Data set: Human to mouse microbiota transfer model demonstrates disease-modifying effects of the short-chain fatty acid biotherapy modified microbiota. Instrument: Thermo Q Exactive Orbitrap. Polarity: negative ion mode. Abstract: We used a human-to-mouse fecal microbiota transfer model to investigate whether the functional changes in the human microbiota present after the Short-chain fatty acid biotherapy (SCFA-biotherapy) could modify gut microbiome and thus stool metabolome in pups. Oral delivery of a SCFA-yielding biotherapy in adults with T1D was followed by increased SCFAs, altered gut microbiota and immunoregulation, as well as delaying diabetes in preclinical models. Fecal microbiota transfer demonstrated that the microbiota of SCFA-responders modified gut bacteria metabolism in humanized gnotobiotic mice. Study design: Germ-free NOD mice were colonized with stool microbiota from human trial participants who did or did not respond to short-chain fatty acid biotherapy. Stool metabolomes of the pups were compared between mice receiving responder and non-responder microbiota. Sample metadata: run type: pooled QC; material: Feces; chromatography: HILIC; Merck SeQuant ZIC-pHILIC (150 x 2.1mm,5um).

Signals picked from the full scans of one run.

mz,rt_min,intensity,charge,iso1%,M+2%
539.4530,13.62,5.9e4,-,-,-
581.4427,13.62,5.3e4,-,-,-
761.4585,13.62,5.1e4,-,-,-
914.0182,13.62,5.0e4,-,-,-
193.0715,13.62,4.4e4,-,-,-
237.1241,13.63,2.2e5,-,-,-
134.0471,13.63,9.0e4,-,-,-
139.9754,13.63,8.6e4,-,-,-
612.4423,13.63,4.4e4,-,-,-
830.0385,13.65,1.8e5,-,-,-
788.0465,13.65,1.0e5,-,-,-
747.0591,13.65,9.2e4,-,-,-
852.0173,13.65,7.3e4,-,-,-
286.0784,13.65,5.5e4,-,-,-
187.0610,13.65,4.4e4,-,-,-
559.4629,13.65,4.4e4,-,-,-
677.4954,13.67,3.0e5,1,47,-
452.3313,13.67,2.6e5,-,-,-
358.2091,13.67,1.3e5,-,-,-
89.0243,13.68,3.2e5,-,-,-
385.2340,13.68,1.2e5,-,-,-
785.0407,13.68,9.1e4,1,45,-
735.5660,13.68,7.7e4,-,-,-
545.1938,13.68,6.9e4,-,-,-
1026.6287,13.68,6.1e4,-,-,-
597.3865,13.68,5.7e4,-,-,-
475.9812,13.68,4.8e4,-,-,-
746.0534,13.70,3.0e5,-,-,-
368.0366,13.70,1.7e5,-,-,-
661.9144,13.70,1.5e5,-,-,-
768.0428,13.70,1.2e5,-,-,-
724.5729,13.70,9.5e4,-,-,-
662.6033,13.70,9.5e4,-,-,-
94.9641,13.70,6.1e4,-,-,-
444.4821,13.70,5.3e4,-,-,-
841.0282,13.70,5.3e4,-,-,-
191.0670,13.70,4.7e4,-,-,-
140.9861,13.70,4.4e4,-,-,-
662.1904,13.71,3.5e5,-,-,-
662.2163,13.71,3.1e5,-,-,-
777.0557,13.71,1.6e5,-,-,-
578.0093,13.71,7.1e4,-,-,-
433.4895,13.71,7.0e4,-,-,-
720.0594,13.71,7.0e4,-,-,-
242.0519,13.71,5.0e4,-,-,-
1009.1602,13.71,4.6e4,-,-,-
702.0853,13.73,2.6e5,1,41,30
706.0612,13.73,2.3e5,1,29,-
408.0120,13.73,1.1e5,-,-,-
517.4718,13.73,5.7e4,-,-,-
699.0798,13.73,5.5e4,-,-,-
486.9721,13.73,4.9e4,-,-,-
757.0596,13.73,4.9e4,-,-,-
143.0347,13.74,1.5e5,-,-,-
662.3178,13.74,1.5e5,-,-,-
1015.6340,13.74,1.1e5,2,98,-
788.5440,13.74,9.1e4,-,-,-
147.0297,13.74,7.8e4,-,-,-
728.0418,13.74,7.1e4,-,-,-
351.0596,13.74,6.5e4,-,-,-
779.0380,13.74,5.4e4,-,-,-
333.0492,13.74,5.2e4,-,-,-
96.9664,13.74,4.5e4,-,-,-
211.0833,13.76,3.9e5,1,9,-
808.0590,13.76,1.4e5,-,-,-
993.6511,13.76,1.4e5,2,77,-
718.0594,13.76,1.2e5,-,-,-
1004.6464,13.76,1.2e5,2,107,-
558.0632,13.76,8.7e4,-,-,-
238.1082,13.76,5.7e4,-,-,-
812.0151,13.76,4.8e4,-,-,-
846.0058,13.76,4.8e4,-,-,-
700.0472,13.77,2.7e5,1,28,-
735.0674,13.77,1.3e5,-,-,-
777.5563,13.77,9.4e4,-,-,-
584.0144,13.77,8.8e4,-,-,-
269.5230,13.77,8.8e4,-,-,-
215.0325,13.77,8.6e4,-,-,-
1026.6212,13.77,7.8e4,-,-,-
330.0762,13.77,6.8e4,-,-,-
799.0396,13.77,5.1e4,-,-,-
121.0450,13.77,4.8e4,-,-,-
112.0402,13.77,4.6e4,-,-,-
740.0438,13.79,1.5e5,-,-,-
497.4647,13.79,7.2e4,-,-,-
742.4971,13.79,7.0e4,-,-,-
914.0171,13.79,6.2e4,-,-,-
205.0716,13.79,4.4e4,-,-,-
698.0789,13.80,1.5e5,-,-,-
224.0562,13.80,1.4e5,-,-,-
661.9491,13.80,8.5e4,-,-,-
425.5046,13.80,8.1e4,-,-,-
762.0296,13.80,6.0e4,-,-,-
173.0452,13.80,5.3e4,-,-,-
475.4796,13.82,1.4e5,-,-,-
307.1146,13.82,7.5e4,-,-,-
726.0745,13.82,6.9e4,-,-,-
489.9782,13.82,5.1e4,-,-,-
543.2785,13.82,4.4e4,-,-,-
478.4875,13.84,2.3e5,1,16,-
500.4703,13.84,6.0e4,-,-,-
144.9703,13.84,4.7e4,-,-,-
535.2888,13.85,1.6e5,1,30,-
96.9772,13.85,1.3e5,-,-,-
531.4681,13.85,1.0e5,-,-,-
539.4544,13.85,5.7e4,-,-,-
243.6142,13.88,9.0e4,-,-,-
510.2170,13.88,7.1e4,-,-,-
158.9759,13.90,1.2e5,-,-,-
218.0776,13.90,7.1e4,-,-,-
634.4257,13.90,5.8e4,-,-,-
95.9801,13.91,1.9e5,-,-,-
164.0351,13.91,7.6e4,-,-,-
469.0636,13.91,5.7e4,-,-,-
542.4601,13.91,4.9e4,-,-,-
211.0011,13.94,7.7e4,-,-,-
165.0191,13.96,3.6e5,-,-,-
248.0329,13.96,1.5e5,-,-,-
389.8710,13.96,6.0e4,-,-,-
537.2859,13.96,5.1e4,-,-,-
334.8959,13.98,4.0e5,-,-,-
258.9089,13.98,7.6e4,-,-,-
306.8973,13.98,7.2e4,-,-,-
336.1674,13.98,6.8e4,-,-,-
292.9108,13.98,6.6e4,-,-,-
400.0307,13.98,6.3e4,-,-,-
395.1910,13.98,4.5e4,-,-,-
246.9296,13.99,2.3e5,-,-,-
165.0403,13.99,1.7e5,-,-,-
312.9163,13.99,1.5e5,-,-,-
286.9225,13.99,8.0e4,-,-,-
235.9043,13.99,7.4e4,-,-,-
417.8547,13.99,6.1e4,-,-,-
176.0562,13.99,5.9e4,-,-,-
367.8815,13.99,5.7e4,-,-,-
403.8503,13.99,4.9e4,-,-,-
100.9970,13.99,4.8e4,-,-,-
409.8661,13.99,4.7e4,-,-,-
116.9284,13.99,4.7e4,-,-,-
256.8902,13.99,4.4e4,-,-,-
400.8673,14.01,4.0e5,-,-,-
533.1054,14.01,3.6e5,1,18,-
291.8949,14.01,1.6e5,-,-,-
418.8660,14.01,1.2e5,-,-,-
333.8796,14.01,9.4e4,-,-,-
213.0168,14.01,8.1e4,-,-,-
310.8774,14.01,7.9e4,-,-,-
255.9006,14.01,7.5e4,-,-,-
248.9275,14.01,5.6e4,-,-,-
562.7958,14.01,5.1e4,-,-,-
267.9080,14.01,5.0e4,-,-,-
344.8769,14.02,1.5e5,-,-,-
244.0672,14.02,1.3e5,-,-,-
247.9114,14.02,1.1e5,-,-,-
303.9027,14.02,1.0e5,-,-,-
350.8689,14.02,9.9e4,-,-,-
493.0860,14.02,9.8e4,-,-,-
506.8316,14.02,9.2e4,-,-,-
356.8845,14.02,9.1e4,-,-,-
308.8821,14.02,7.6e4,-,-,-
347.8855,14.02,7.2e4,-,-,-
430.0414,14.02,6.3e4,-,-,-
612.7951,14.02,6.2e4,-,-,-
346.8767,14.02,4.7e4,-,-,-
328.8787,14.04,2.8e5,-,-,-
555.0864,14.04,2.1e5,1,25,-
250.9204,14.04,1.3e5,-,-,-
364.8726,14.04,1.1e5,-,-,-
238.9139,14.04,1.0e5,-,-,-
312.9002,14.04,9.8e4,-,-,-
341.8678,14.04,9.7e4,-,-,-
244.9051,14.04,9.2e4,-,-,-
397.8584,14.04,8.8e4,-,-,-
141.9662,14.04,7.3e4,-,-,-
239.9296,14.04,6.9e4,-,-,-
406.8582,14.04,6.5e4,-,-,-
599.0504,14.04,5.2e4,-,-,-
196.9353,14.04,5.0e4,-,-,-
459.8391,14.04,4.8e4,-,-,-
378.8723,14.04,4.6e4,-,-,-
294.9032,14.05,3.7e5,-,-,-
440.8599,14.05,1.3e5,-,-,-
203.0537,14.05,1.2e5,-,-,-
311.8911,14.05,1.1e5,-,-,-
227.9156,14.05,1.0e5,-,-,-
142.9171,14.05,7.7e4,-,-,-
416.8407,14.05,6.5e4,-,-,-
283.9062,14.05,5.6e4,-,-,-
288.1564,14.05,4.6e4,-,-,-
353.8760,14.07,1.0e5,2,30,-
484.8436,14.07,7.5e4,-,-,-
140.9191,14.07,6.9e4,-,-,-
245.0889,14.07,5.9e4,-,-,-
188.9538,14.07,5.5e4,-,-,-
228.9572,14.07,4.4e4,-,-,-
171.0062,14.09,1.6e5,-,-,-
336.8878,14.09,9.9e4,-,-,-
386.8631,14.09,8.1e4,-,-,-
456.8328,14.09,5.6e4,-,-,-
414.8464,14.09,5.4e4,-,-,-
